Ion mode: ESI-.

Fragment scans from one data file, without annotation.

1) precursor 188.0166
'65.9906': 999; '65.9974': 999; '88.0368': 999;
'89.0097': 999; '144.0140': 999

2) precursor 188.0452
'102.0315': 24; '144.0428': 999

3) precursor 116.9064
'99.9237': 999; '100.9261': 72; '100.9303': 54

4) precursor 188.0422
'102.0330': 27; '144.0429': 999

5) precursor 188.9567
'59.0109': 277; '59.9817': 75; '78.9545': 999;
'82.9699': 62; '129.0888': 113

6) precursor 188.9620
'59.0121': 129; '78.9545': 999; '82.9712': 43;
'129.0856': 43

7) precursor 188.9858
'59.0110': 999; '61.9855': 253; '82.9725': 506;
'129.0887': 506; '144.9938': 253; '188.9829': 506

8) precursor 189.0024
'41.9946': 118; '59.0120': 999; '59.9805': 88;
'67.9989': 29; '69.0045': 59; '82.9737': 147;
'90.9900': 59; '96.0160': 88; '122.9995': 88;
'129.0854': 29; '166.0058': 29

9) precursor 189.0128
'59.0110': 999; '59.9828': 271; '61.9856': 576;
'72.9869': 98; '73.0276': 43; '74.0213': 43;
'78.9546': 98; '82.9713': 337; '83.0454': 43;
'94.0236': 43; '118.0268': 43; '129.0889': 195;
'134.0241': 43; '143.0207': 43; '158.9231': 98;
'161.0313': 98; '162.0138': 43

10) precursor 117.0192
'55.0167': 79; '73.0264': 999

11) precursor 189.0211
'59.0121': 178; '101.0038': 999; '129.0858': 60

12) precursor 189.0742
'40.9996': 135; '44.9950': 266; '57.0298': 135;
'59.0110': 999; '73.0241': 135; '129.0873': 266;
'145.0210': 135; '147.0266': 135; '147.0402': 135;
'161.0331': 135; '161.0562': 135; '161.0669': 135

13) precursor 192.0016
'42.9971': 250; '59.0111': 250; '61.9867': 500;
'67.0261': 250; '89.0204': 749; '115.0162': 999;
'149.0308': 250

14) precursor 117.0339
'41.0014': 50; '83.9273': 25; '99.9222': 999;
'100.9190': 37; '117.0304': 50

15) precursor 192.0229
'42.9971': 250; '59.0111': 250; '61.9867': 500;
'67.0261': 250; '89.0204': 749; '115.0162': 999;
'149.0308': 250

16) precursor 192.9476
'41.0005': 26; '58.0022': 26; '59.0099': 672;
'71.0119': 39; '76.9676': 26; '96.9574': 999;
'102.9988': 198; '157.9007': 26

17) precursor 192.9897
'44.9960': 101; '45.9925': 34; '55.0148': 67;
'57.0309': 34; '59.0111': 393; '61.9857': 166;
'65.0029': 34; '65.0130': 67; '76.9665': 67;
'92.0238': 999; '99.0046': 275; '106.0253': 34;
'133.0095': 34; '135.0317': 929; '150.0294': 34

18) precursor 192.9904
'57.0318': 42; '59.0110': 999; '71.0071': 83;
'76.9638': 42; '78.9557': 542; '96.9642': 83;
'102.9987': 125; '114.9287': 83; '114.9332': 42;
'157.8935': 42; '174.8982': 42

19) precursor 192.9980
'44.9941': 131; '45.9895': 65; '57.9735': 197;
'59.0111': 999; '71.0108': 65; '76.9677': 131;
'174.9041': 197

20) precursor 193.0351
'41.0014': 34; '43.0154': 21; '57.0328': 21;
'59.0109': 999; '71.0106': 147; '85.0259': 21;
'89.0214': 21; '89.0333': 21; '103.0000': 369

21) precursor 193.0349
'44.9949': 99; '56.9958': 50; '59.0099': 248;
'61.9844': 828; '72.9892': 50; '75.0047': 149;
'89.0387': 50; '105.0148': 999

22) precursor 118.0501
'59.0099': 666; '100.9218': 999

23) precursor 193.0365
'41.9965': 999; '59.0099': 157; '65.0118': 104;
'68.9929': 53; '79.9550': 210; '80.9618': 210;
'95.0206': 53; '96.9560': 157; '110.0542': 53;
'110.9657': 53; '122.0308': 53; '123.0185': 104;
'128.9932': 104; '150.0256': 104

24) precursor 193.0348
'41.0005': 28; '58.0032': 23; '59.0109': 999;
'71.0106': 139; '89.0227': 20; '103.0000': 220

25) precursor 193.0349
'41.0005': 28; '58.0032': 23; '59.0109': 999;
'71.0106': 139; '89.0227': 20; '103.0000': 220

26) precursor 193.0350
'41.0005': 28; '58.0032': 23; '59.0109': 999;
'71.0106': 139; '89.0227': 20; '103.0000': 220

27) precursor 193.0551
'57.9693': 44; '59.0111': 565; '61.9857': 88;
'92.0467': 999; '147.0456': 44; '149.0652': 44

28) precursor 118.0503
'59.0099': 666; '100.9218': 999

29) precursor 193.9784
'65.0118': 63; '66.0054': 32; '70.9422': 96;
'78.9559': 32; '92.0223': 159; '93.0317': 999;
'107.0272': 32; '121.0193': 32; '133.0093': 32;
'134.0453': 220; '147.0811': 32; '148.0406': 32;
'149.0546': 63; '150.0566': 128; '178.0445': 32;
'179.0549': 32

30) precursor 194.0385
'45.9905': 28; '59.0122': 32; '61.9857': 999;
'178.0484': 22

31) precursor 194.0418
'45.9914': 94; '59.0121': 62; '61.9856': 283;
'65.0367': 32; '93.0305': 999; '132.0726': 32;
'149.0565': 32; '150.0551': 75; '178.0484': 51;
'179.0551': 32

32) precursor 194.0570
'45.9894': 333; '59.0120': 999; '149.0594': 666;
'149.9274': 666; '164.0844': 333; '178.0497': 666;
'179.0564': 999

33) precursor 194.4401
'41.9957': 999; '94.0034': 64; '109.0252': 44;
'121.9986': 43; '123.0032': 312; '124.0496': 952;
'137.0199': 235; '152.0451': 101; '165.0012': 40;
'180.0273': 488

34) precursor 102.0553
'41.9956': 500; '61.9823': 999

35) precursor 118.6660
'41.0123': 24; '59.0111': 999; '65.0107': 186;
'67.0273': 47; '68.0222': 21; '90.0079': 22;
'92.0223': 154

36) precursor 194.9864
'59.0090': 26; '65.0119': 103; '92.0225': 999;
'130.9931': 26; '133.0080': 26; '135.0301': 890;
'159.8889': 51; '176.8935': 51

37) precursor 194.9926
'41.9957': 78; '42.9935': 78; '43.0147': 78;
'59.0123': 234; '61.9847': 78; '76.9703': 78;
'80.9583': 78; '89.0206': 383; '92.0185': 78;
'115.0165': 156; '116.9186': 78; '123.0033': 78;
'124.0465': 78; '137.0167': 78; '158.9184': 156;
'159.8873': 383; '176.8937': 999; '180.0274': 78;
'187.0369': 78

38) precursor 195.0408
'59.0119': 663; '79.9536': 999; '81.9480': 336;
'96.9544': 663; '109.0627': 336; '111.0748': 336;
'130.9876': 336; '159.8846': 336; '176.8833': 663

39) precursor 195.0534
'41.9956': 999; '94.0003': 60; '109.0248': 43;
'121.9966': 52; '123.0044': 374; '124.0491': 879;
'137.0194': 232; '152.0411': 91; '165.0006': 36;
'180.0266': 550; '195.0504': 260

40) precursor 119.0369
'41.0113': 48; '50.0009': 21; '59.0109': 999;
'64.0032': 33; '65.0117': 350; '67.0271': 85;
'68.0221': 29; '76.9663': 40; '90.0078': 38;
'92.0222': 283; '119.0333': 815

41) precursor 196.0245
'41.9946': 57; '52.9979': 57; '59.0087': 57;
'61.9844': 112; '79.0130': 112; '79.9562': 112;
'89.0201': 57; '96.9573': 112; '107.0067': 567;
'110.9700': 800; '122.0337': 57; '123.0089': 57;
'135.0067': 999; '137.0062': 112; '152.0358': 57;
'153.0010': 57; '181.0011': 225; '183.0056': 57

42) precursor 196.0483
'41.9965': 999; '83.0210': 39; '110.0336': 993;
'125.0450': 29; '153.0358': 72

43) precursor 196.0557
'41.9956': 476; '59.0121': 190; '61.9866': 190;
'77.9703': 190; '83.0211': 95; '96.9684': 95;
'99.9209': 95; '110.0321': 999; '153.0375': 190;
'160.0375': 95; '160.8870': 95; '177.8983': 285;
'178.0518': 95

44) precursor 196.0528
'41.9956': 38; '59.0088': 38; '76.9676': 38;
'77.9653': 38; '78.9570': 95; '80.9618': 38;
'96.9643': 57; '99.9209': 38; '100.9233': 38;
'116.9243': 95; '117.9262': 126; '124.0382': 38;
'159.9151': 76; '160.8924': 708; '177.8928': 999;
'177.9227': 38

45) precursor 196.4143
'41.9956': 999; '59.0121': 74; '67.9979': 190;
'93.0318': 55; '111.0042': 183; '119.0182': 30;
'121.9968': 235; '127.0124': 54; '138.9991': 153;
'154.0234': 30; '160.0412': 20; '165.0045': 38

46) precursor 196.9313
'59.0098': 999; '76.9675': 100; '80.9642': 31;
'101.0035': 26; '119.0133': 212; '136.9323': 41;
'154.9438': 21; '178.8895': 21; '178.9814': 145

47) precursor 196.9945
'59.0110': 999; '76.9676': 126; '119.0135': 161;
'136.9309': 66; '160.9726': 29; '178.8936': 23;
'178.9799': 207

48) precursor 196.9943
'59.0099': 999; '76.9676': 172; '119.0150': 259;
'136.9324': 107; '160.9707': 42; '178.8953': 27;
'178.9798': 257

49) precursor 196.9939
'59.0110': 999; '76.9664': 153; '119.0150': 234;
'136.9341': 138; '154.9458': 26; '160.9672': 45;
'161.8834': 26; '178.8935': 26; '178.9817': 272

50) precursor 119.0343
'59.0110': 999

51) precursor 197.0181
'59.0110': 999; '71.0107': 47; '76.9664': 79;
'119.0134': 252; '136.9357': 32; '178.9797': 47

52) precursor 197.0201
'45.9903': 45; '59.0108': 999; '65.0353': 30;
'67.0143': 30; '76.9673': 234; '93.0287': 30;
'94.9752': 30; '101.0033': 45; '101.0598': 75;
'109.0274': 60; '119.0161': 195; '122.0195': 60;
'123.0273': 30; '136.9320': 113; '137.0190': 75;
'138.0210': 30; '150.0165': 45; '151.0234': 75;
'154.9469': 45; '160.9701': 75; '178.9810': 222;
'180.0130': 45

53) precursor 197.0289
'41.9983': 36; '59.0110': 999; '76.9650': 55;
'78.9557': 36; '119.0149': 128; '178.9777': 36

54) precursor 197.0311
'41.9956': 267; '59.0110': 720; '61.9855': 999;
'76.9676': 88; '110.0306': 107; '119.0134': 150;
'126.0274': 38; '136.9324': 46; '178.9797': 92

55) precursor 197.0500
'59.0100': 269; '61.9856': 999; '119.0121': 28;
'134.0454': 23

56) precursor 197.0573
'41.9964': 228; '42.9961': 46; '44.0000': 91;
'59.0109': 999; '61.9832': 46; '76.9674': 137;
'96.0077': 46; '101.0021': 46; '119.0132': 269;
'122.0181': 46; '124.0005': 46; '124.0505': 228;
'125.0103': 91; '125.0526': 46; '126.0540': 91;
'136.9388': 46; '137.0176': 46; '139.0252': 91;
'180.0227': 46; '181.0331': 91; '182.0236': 46

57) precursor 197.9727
'45.9905': 114; '59.0100': 879; '61.9845': 904;
'65.9929': 114; '72.9402': 228; '116.0416': 114;
'120.0167': 228; '135.0283': 114; '135.0414': 114;
'160.0378': 999

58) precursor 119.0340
'59.0110': 999

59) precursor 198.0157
'41.9966': 999; '61.9856': 62; '111.0146': 35;
'127.0140': 95

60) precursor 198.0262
'59.0133': 43; '60.0144': 30; '61.9846': 999;
'92.0224': 22; '120.0168': 30

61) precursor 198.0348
'59.0099': 77; '61.9855': 999; '116.0445': 26;
'135.0248': 51; '160.0375': 103

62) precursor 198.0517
'41.9938': 302; '43.9992': 302; '59.0110': 608;
'60.0143': 153; '61.9844': 999; '76.9688': 153;
'77.9665': 153; '85.0337': 153; '110.0336': 302;
'111.0262': 153; '111.0381': 302; '112.0353': 455;
'112.0412': 153; '116.0429': 153; '160.0392': 608;
'167.9877': 302; '179.9815': 153

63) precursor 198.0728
'42.0010': 33; '45.9923': 22; '59.0098': 274;
'60.0142': 55; '61.9843': 999; '66.0337': 22;
'76.9650': 33; '77.9640': 22; '96.9544': 44;
'119.0178': 33; '120.0163': 33; '136.9338': 22;
'137.9371': 33; '155.9408': 22; '167.9983': 87;
'179.9831': 82; '183.0130': 22
